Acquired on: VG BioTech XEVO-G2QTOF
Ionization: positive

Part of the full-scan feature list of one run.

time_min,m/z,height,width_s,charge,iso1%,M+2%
6.91,470.256,3.2e2,8,-,-,-
6.91,433.238,1.5e2,4,-,-,-
9.14,184.074,1.4e2,2,-,-,-
10.89,283.276,8.4e1,3,-,-,-
11.11,621.274,1.3e3,5,-,-,-
11.41,645.252,7.5e2,6,-,-,-
13.21,97.973,7.3e1,6,-,-,-
13.42,96.961,7.2e1,6,-,-,-
13.43,141.959,1.3e2,7,-,-,-
13.54,100.931,7.3e1,7,-,-,-
13.62,141.958,1.5e2,4,-,-,-
13.64,97.967,1.7e2,5,-,-,-
13.78,141.957,1.2e2,5,-,-,-
13.91,97.968,1.5e2,6,-,-,-
13.95,97.973,1.1e2,2,-,-,-
13.97,95.971,2.9e1,4,-,-,-
14.00,141.958,1.3e2,5,-,-,-
14.19,97.969,1.5e2,5,-,-,-
14.24,97.972,4.2e1,3,-,-,-
14.26,97.967,1.0e2,2,-,-,-
14.37,141.959,1.2e2,1,-,-,-
14.57,141.957,1.0e2,3,-,-,-
14.69,141.960,1.1e2,1,-,-,-
14.73,97.970,1.2e2,5,-,-,-
14.81,141.958,4.6e1,3,-,-,-
14.87,97.968,9.1e1,4,-,-,-
14.87,141.954,8.7e1,3,-,-,-
14.88,141.957,1.1e2,6,-,-,-
